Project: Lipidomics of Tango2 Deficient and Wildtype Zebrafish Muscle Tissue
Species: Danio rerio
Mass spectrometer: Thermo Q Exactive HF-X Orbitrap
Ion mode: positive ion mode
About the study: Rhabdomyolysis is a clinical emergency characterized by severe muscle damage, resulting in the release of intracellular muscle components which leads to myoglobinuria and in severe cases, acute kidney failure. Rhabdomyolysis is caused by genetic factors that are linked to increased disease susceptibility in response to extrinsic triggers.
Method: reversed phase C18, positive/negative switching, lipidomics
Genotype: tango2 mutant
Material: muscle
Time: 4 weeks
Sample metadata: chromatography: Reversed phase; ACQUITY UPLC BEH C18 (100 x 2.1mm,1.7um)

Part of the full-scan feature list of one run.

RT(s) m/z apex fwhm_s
884 587.504 6.5e8 11
884 565.520 2.9e8 9
884 870.759 2.0e8 12
884 561.488 1.9e8 12
884 936.802 1.9e8 11
884 589.519 1.7e8 12
884 843.745 1.4e8 9
884 907.775 9.0e7 13
884 559.472 8.4e7 9
884 865.726 7.2e7 11
886 951.813 2.3e8 11
887 891.741 1.0e8 11
887 613.519 8.0e7 12
888 912.802 5.3e8 13
888 976.834 7.5e7 25
891 829.799 3.6e8 7
891 570.548 2.2e8 7
892 603.535 8.9e8 11
892 822.755 6.8e8 8
892 549.488 6.2e8 8
892 523.472 1.7e8 8
894 601.519 1.8e9 13
894 578.523 4.1e8 9
894 796.740 8.5e7 11
895 874.787 5.6e9 12
895 848.771 2.4e9 11
895 575.504 1.5e9 11
895 857.760 1.6e8 13
895 552.507 1.4e8 9
895 879.742 1.2e8 17
898 926.817 8.9e8 12
898 627.535 2.0e8 9
898 909.789 7.5e7 20
899 900.802 4.6e9 12
899 599.504 6.5e8 9
899 605.551 5.5e8 8
899 883.775 3.2e8 9
899 905.758 1.2e8 15
900 573.488 3.5e8 9
900 537.488 1.7e8 13
902 579.535 2.9e8 8
902 950.818 2.6e8 8
902 810.755 1.3e8 12
903 862.787 1.7e9 11
903 589.519 5.7e8 12
903 565.520 1.7e8 12
904 836.771 7.0e8 13
904 563.504 4.6e8 13
904 867.742 6.4e7 11
906 888.802 1.8e9 11
906 953.826 3.1e8 8
906 591.535 2.6e8 13
907 952.833 3.2e8 12
907 587.504 1.3e8 9
907 978.849 1.0e8 13
907 593.550 9.9e7 9
907 893.757 9.8e7 9
907 871.775 7.4e7 9
907 566.523 7.0e7 12
908 938.817 8.6e7 31
908 617.550 6.5e7 12
910 914.818 5.3e8 12
910 940.833 1.1e8 9
910 615.535 8.9e7 12
912 907.773 1.2e8 17
914 902.818 3.3e9 12
914 603.535 2.6e9 11
914 881.757 1.5e8 13
915 876.802 4.6e9 11
915 577.519 2.7e9 9
915 885.791 6.1e7 17
916 850.787 2.2e9 9
918 551.504 7.9e8 8
919 824.771 4.8e8 7
919 855.742 7.9e7 13
920 627.535 6.1e7 8
922 928.833 8.9e8 9
922 629.551 1.4e8 15
922 633.582 1.2e8 8
922 655.566 6.7e7 9
923 864.802 1.5e9 12
923 591.535 7.5e8 13
924 565.519 5.6e8 12
924 838.786 5.2e8 11
924 954.849 4.1e8 12
924 607.566 1.4e8 8
924 978.850 1.3e8 8
924 563.504 1.1e8 15
924 719.634 7.9e7 8
924 869.757 7.5e7 13
924 573.488 7.3e7 19
924 537.488 6.2e7 12
926 890.818 1.6e9 13
926 589.519 1.3e8 12
926 895.773 8.7e7 16
928 956.839 1.2e8 5
930 980.864 1.4e8 16
931 916.834 5.3e8 13
931 617.551 1.8e8 12
934 369.352 4.0e8 7
934 942.849 2.5e8 9
936 968.865 8.3e7 13
938 631.566 3.7e8 9
939 904.833 3.4e9 8
939 605.550 1.8e9 9
939 930.849 7.9e8 16
939 909.788 1.9e8 9
940 878.818 3.0e9 8
940 883.773 1.6e8 9
940 633.581 1.5e8 9
940 659.597 7.0e7 15
942 579.535 1.0e9 8
943 852.802 7.6e8 7
946 956.865 6.8e8 12
947 892.834 5.7e8 13
947 657.582 1.4e8 13
947 661.613 1.2e8 8
947 1006.881 1.0e8 9
948 866.818 3.1e8 12
948 593.551 1.9e8 13
948 565.520 1.1e8 12
948 635.598 6.8e7 8
950 982.880 2.2e8 16
951 918.849 3.7e8 15
952 619.566 1.2e8 13
954 944.865 2.5e8 13
958 970.881 1.6e8 11
963 932.865 7.7e8 11
963 659.598 1.8e8 12
963 937.820 6.6e7 12
964 633.582 2.9e8 9
966 958.881 4.4e8 16
966 605.551 3.0e8 9
967 906.849 8.2e8 9
967 661.613 9.7e7 12
967 911.804 7.3e7 9
968 880.833 4.1e8 7
968 607.566 2.6e8 8
968 579.535 2.2e8 8
968 635.596 8.7e7 8
971 984.896 2.5e8 11
971 1191.122 8.6e7 11
971 889.823 6.8e7 11
978 946.881 1.9e8 13
979 920.865 2.1e8 15
979 647.598 8.4e7 9
980 972.897 1.3e8 11
980 621.582 6.5e7 12
982 894.850 8.8e7 15
988 687.629 6.2e7 15
991 960.896 4.3e8 11
993 661.613 2.0e8 11
994 934.881 4.3e8 8
994 986.912 1.4e8 15
995 635.598 1.3e8 8
997 908.865 1.7e8 7
1006 974.912 7.3e7 13
1009 948.897 1.1e8 9
1022 988.928 7.7e7 14
1024 962.912 1.3e8 8
